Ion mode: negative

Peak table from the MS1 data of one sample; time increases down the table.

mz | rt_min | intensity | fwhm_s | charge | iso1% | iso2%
453.105 | 7.17 | 2.9e5 | 9 | - | - | -
247.027 | 7.17 | 1.7e5 | 7 | - | - | -
491.086 | 7.17 | 1.3e5 | 8 | 1 | 20 | -
481.102 | 7.17 | 1.3e5 | 9 | 1 | 17 | -
381.086 | 7.17 | 1.1e5 | 7 | - | - | -
361.054 | 7.17 | 9.5e4 | 6 | - | - | -
291.054 | 7.17 | 9.1e4 | 7 | - | - | -
426.105 | 7.17 | 8.7e4 | 7 | 1 | 14 | -
324.067 | 7.17 | 5.7e4 | 12 | - | - | -
259.130 | 7.17 | 5.3e4 | 9 | - | - | -
361.042 | 7.17 | 5.3e4 | 9 | - | - | -
286.057 | 7.17 | 4.8e4 | 9 | - | - | -
223.047 | 7.18 | 4.7e5 | 9 | - | - | -
393.085 | 7.18 | 3.2e5 | 18 | - | - | -
118.015 | 7.18 | 2.9e5 | 12 | - | - | -
207.052 | 7.18 | 2.6e5 | 30 | - | - | -
345.059 | 7.18 | 2.1e5 | 6 | - | - | -
186.018 | 7.18 | 2.1e5 | 9 | - | - | -
315.059 | 7.18 | 2.0e5 | 7 | - | - | -
116.036 | 7.18 | 1.4e5 | 15 | - | - | -
171.067 | 7.18 | 1.4e5 | 12 | - | - | -
396.069 | 7.18 | 1.0e5 | 13 | 1 | 19 | -
335.063 | 7.18 | 9.1e4 | 7 | - | - | -
192.034 | 7.18 | 7.9e4 | 9 | - | - | -
406.068 | 7.18 | 7.3e4 | 7 | - | - | -
255.063 | 7.18 | 5.3e4 | 7 | - | - | -
199.025 | 7.18 | 5.0e4 | 10 | - | - | -
593.119 | 7.18 | 4.8e4 | 6 | - | - | -
537.091 | 7.18 | 4.6e4 | 7 | - | - | -
137.025 | 7.18 | 4.4e4 | 69 | - | - | -
244.047 | 7.18 | 4.1e4 | 15 | - | - | -
517.132 | 7.18 | 3.9e4 | 4 | - | - | -
419.112 | 7.18 | 3.8e4 | 6 | - | - | -
319.050 | 7.20 | 1.3e5 | 7 | - | - | -
127.004 | 7.20 | 3.6e5 | 13 | - | - | -
503.080 | 7.20 | 2.4e5 | 6 | 1 | 42 | 7
143.035 | 7.20 | 2.0e5 | 10 | - | - | -
236.005 | 7.20 | 2.0e5 | 10 | - | - | -
124.004 | 7.20 | 1.8e5 | 9 | - | - | -
270.102 | 7.20 | 1.7e5 | 84 | - | - | -
247.047 | 7.20 | 1.1e5 | 45 | - | - | -
161.046 | 7.20 | 1.0e5 | 12 | - | - | -
275.022 | 7.20 | 8.0e4 | 7 | - | - | -
132.031 | 7.20 | 7.8e4 | 10 | - | - | -
468.105 | 7.20 | 6.2e4 | 8 | - | - | -
283.058 | 7.20 | 5.9e4 | 12 | - | - | -
236.042 | 7.20 | 5.8e4 | 13 | - | - | -
369.069 | 7.20 | 5.2e4 | 9 | - | - | -
470.105 | 7.20 | 5.0e4 | 8 | - | - | -
263.041 | 7.20 | 4.9e4 | 10 | - | - | -
435.060 | 7.20 | 4.5e4 | 7 | - | - | -
246.063 | 7.20 | 4.5e4 | 7 | - | - | -
350.079 | 7.20 | 4.1e4 | 17 | - | - | -
342.048 | 7.20 | 3.8e4 | 6 | - | - | -
323.063 | 7.22 | 4.5e5 | 12 | - | - | -
333.059 | 7.22 | 2.9e5 | 7 | - | - | -
245.031 | 7.22 | 2.8e5 | 10 | - | - | -
345.048 | 7.22 | 2.7e5 | 8 | 1 | 11 | -
337.053 | 7.22 | 2.4e5 | 7 | - | - | -
288.976 | 7.22 | 2.1e5 | 7 | - | - | -
275.041 | 7.22 | 1.8e5 | 9 | 1 | 14 | -
394.069 | 7.22 | 1.6e5 | 12 | - | - | -
415.074 | 7.22 | 1.5e5 | 6 | - | - | -
339.058 | 7.22 | 1.4e5 | 9 | - | - | -
393.050 | 7.22 | 1.1e5 | 13 | - | - | -
273.026 | 7.22 | 8.2e4 | 10 | - | - | -
403.071 | 7.22 | 7.5e4 | 9 | - | - | -
348.039 | 7.22 | 7.4e4 | 7 | - | - | -
333.028 | 7.22 | 7.4e4 | 9 | - | - | -
330.065 | 7.22 | 6.8e4 | 9 | 1 | 26 | -
555.087 | 7.22 | 5.7e4 | 9 | - | - | -
509.079 | 7.22 | 4.3e4 | 12 | - | - | -
376.070 | 7.22 | 4.2e4 | 9 | - | - | -
304.068 | 7.23 | 4.7e5 | 10 | - | - | -
381.049 | 7.23 | 4.4e5 | 12 | 1 | 12 | -
189.041 | 7.23 | 3.3e5 | 10 | - | - | -
176.021 | 7.23 | 2.8e5 | 16 | - | - | -
221.067 | 7.23 | 2.4e5 | 15 | - | - | -
537.074 | 7.23 | 2.3e5 | 12 | 1 | 25 | -
273.073 | 7.23 | 2.2e5 | 14 | - | - | -
353.037 | 7.23 | 2.2e5 | 12 | - | - | -
249.062 | 7.23 | 2.1e5 | 12 | - | - | -
321.065 | 7.23 | 2.0e5 | 14 | - | - | -
365.054 | 7.23 | 1.6e5 | 9 | 1 | 7 | 94
441.071 | 7.23 | 1.5e5 | 9 | - | - | -
219.015 | 7.23 | 1.5e5 | 15 | - | - | -
317.016 | 7.23 | 1.5e5 | 13 | 1 | 18 | -
346.060 | 7.23 | 1.3e5 | 16 | 1 | 30 | -
389.054 | 7.23 | 1.0e5 | 15 | - | - | -
158.023 | 7.23 | 9.5e4 | 7 | - | - | -
367.070 | 7.23 | 9.0e4 | 10 | - | - | -
367.064 | 7.23 | 8.9e4 | 9 | - | - | -
375.039 | 7.23 | 8.9e4 | 11 | - | - | -
201.005 | 7.23 | 8.4e4 | 7 | - | - | -
376.034 | 7.23 | 7.8e4 | 13 | - | - | -
421.080 | 7.23 | 7.1e4 | 31 | - | - | -
300.037 | 7.23 | 6.5e4 | 10 | - | - | -
130.051 | 7.23 | 6.2e4 | 58 | - | - | -
125.025 | 7.23 | 6.0e4 | 15 | - | - | -
162.013 | 7.23 | 5.9e4 | 16 | - | - | -
156.031 | 7.23 | 5.9e4 | 40 | - | - | -
323.080 | 7.23 | 5.8e4 | 16 | - | - | -
453.071 | 7.23 | 4.4e4 | 7 | - | - | -
366.073 | 7.23 | 4.0e4 | 3 | - | - | -
319.068 | 7.23 | 3.9e4 | 4 | - | - | -
273.037 | 7.25 | 4.6e4 | 6 | - | - | -
114.020 | 7.25 | 4.5e5 | 22 | - | - | -
351.075 | 7.25 | 1.7e5 | 15 | 1 | 15 | -
154.015 | 7.25 | 1.5e5 | 21 | - | - | -
449.106 | 7.25 | 9.6e4 | 9 | - | - | -
245.078 | 7.25 | 7.8e4 | 16 | - | - | -
319.042 | 7.25 | 6.1e4 | 8 | 1 | 36 | -
174.017 | 7.25 | 5.7e4 | 7 | - | - | -
505.064 | 7.25 | 4.7e4 | 18 | - | - | -
253.032 | 7.25 | 4.3e4 | 10 | - | - | -
377.074 | 7.25 | 4.1e4 | 10 | - | - | -
467.069 | 7.25 | 3.9e4 | 10 | - | - | -
215.057 | 7.25 | 3.9e4 | 6 | - | - | -
71.014 | 7.28 | 3.7e5 | 18 | - | - | -
368.048 | 7.28 | 7.9e4 | 16 | - | - | -
191.010 | 7.28 | 6.9e4 | 9 | - | - | -
341.037 | 7.28 | 5.1e4 | 15 | - | - | -
123.057 | 7.28 | 4.4e4 | 7 | - | - | -
321.028 | 7.30 | 4.1e4 | 10 | - | - | -
151.062 | 7.30 | 4.0e5 | 15 | - | - | -
345.029 | 7.30 | 3.4e5 | 19 | - | - | -
130.999 | 7.30 | 2.3e5 | 15 | - | - | -
104.036 | 7.30 | 1.4e5 | 15 | - | - | -
361.023 | 7.30 | 1.3e5 | 15 | 1 | 5 | -
373.023 | 7.30 | 9.8e4 | 16 | - | - | -
113.996 | 7.30 | 8.9e4 | 10 | - | - | -
126.020 | 7.30 | 8.6e4 | 16 | - | - | -
232.047 | 7.30 | 6.4e4 | 25 | - | - | -
128.981 | 7.30 | 5.5e4 | 25 | - | - | -
201.089 | 7.30 | 5.3e4 | 22 | - | - | -
359.074 | 7.30 | 4.6e4 | 15 | - | - | -
354.041 | 7.30 | 4.6e4 | 4 | - | - | -
274.077 | 7.30 | 4.0e4 | 10 | - | - | -
396.086 | 7.30 | 3.9e4 | 16 | - | - | -
424.064 | 7.33 | 5.5e5 | 22 | - | - | -
390.037 | 7.33 | 4.5e5 | 17 | - | - | -
408.060 | 7.33 | 3.2e5 | 21 | - | - | -
390.050 | 7.33 | 2.1e5 | 21 | 1 | 16 | -
408.048 | 7.33 | 2.0e5 | 20 | - | - | -
404.053 | 7.33 | 1.1e5 | 23 | - | - | -
372.972 | 7.33 | 1.1e5 | 15 | - | - | -
378.037 | 7.33 | 7.2e4 | 13 | - | - | -
126.905 | 7.33 | 6.7e4 | 13 | - | - | -
349.024 | 7.33 | 5.7e4 | 13 | - | - | -
127.040 | 7.33 | 5.1e4 | 16 | - | - | -
103.999 | 7.33 | 4.5e4 | 9 | - | - | -
90.028 | 7.33 | 4.3e4 | 7 | - | - | -
146.025 | 7.33 | 4.2e4 | 12 | - | - | -
374.055 | 7.35 | 1.8e5 | 12 | 1 | 19 | -
175.045 | 7.35 | 7.4e4 | 13 | - | - | -
385.053 | 7.35 | 6.7e4 | 15 | - | - | -
869.115 | 7.35 | 5.7e4 | 22 | - | - | -
191.012 | 7.38 | 1.0e5 | 13 | - | - | -
344.032 | 7.38 | 8.4e4 | 16 | - | - | -
279.073 | 7.38 | 8.3e4 | 16 | - | - | -
393.038 | 7.38 | 6.1e4 | 13 | - | - | -
159.015 | 7.38 | 5.9e4 | 21 | - | - | -
145.051 | 7.38 | 5.6e4 | 15 | - | - | -
112.041 | 7.38 | 4.6e4 | 9 | - | - | -
348.030 | 7.38 | 3.8e4 | 32 | - | - | -
637.072 | 7.40 | 9.1e4 | 24 | - | - | -
186.087 | 7.40 | 8.1e4 | 15 | - | - | -
145.008 | 7.40 | 7.4e4 | 12 | - | - | -
433.081 | 7.43 | 4.5e5 | 16 | 1 | 20 | -
453.090 | 7.43 | 3.1e5 | 19 | - | - | -
229.000 | 7.43 | 1.3e5 | 15 | - | - | -
432.084 | 7.43 | 1.2e5 | 15 | - | - | -
260.055 | 7.43 | 9.9e4 | 17 | - | - | -
477.070 | 7.43 | 9.7e4 | 17 | - | - | -
145.020 | 7.43 | 6.5e4 | 15 | - | - | -
655.081 | 7.43 | 4.9e4 | 21 | - | - | -
460.092 | 7.43 | 4.9e4 | 18 | - | - | -
129.059 | 7.43 | 4.8e4 | 10 | - | - | -
86.033 | 7.43 | 4.3e4 | 15 | - | - | -
145.061 | 7.43 | 4.2e4 | 6 | - | - | -
292.068 | 7.43 | 4.1e4 | 21 | - | - | -
266.060 | 7.43 | 3.9e4 | 7 | - | - | -
88.004 | 7.45 | 5.3e5 | 21 | - | - | -
460.079 | 7.45 | 3.0e5 | 14 | - | - | -
205.036 | 7.45 | 2.5e5 | 20 | - | - | -
289.021 | 7.45 | 1.9e5 | 20 | - | - | -
189.091 | 7.45 | 1.5e5 | 13 | - | - | -
425.064 | 7.45 | 1.4e5 | 22 | - | - | -
303.037 | 7.45 | 1.4e5 | 24 | - | - | -
228.052 | 7.45 | 1.3e5 | 14 | - | - | -
287.059 | 7.45 | 1.1e5 | 18 | 1 | 23 | 8
480.090 | 7.45 | 8.4e4 | 27 | - | - | -
129.014 | 7.45 | 7.4e4 | 18 | - | - | -
193.036 | 7.45 | 5.5e4 | 30 | - | - | -
475.072 | 7.45 | 5.2e4 | 20 | - | - | -
190.951 | 7.45 | 4.9e4 | 9 | - | - | -
125.025 | 7.45 | 4.8e4 | 29 | - | - | -
100.988 | 7.45 | 4.5e4 | 12 | - | - | -
171.042 | 7.45 | 4.0e4 | 13 | - | - | -
417.049 | 7.45 | 3.9e4 | 11 | - | - | -
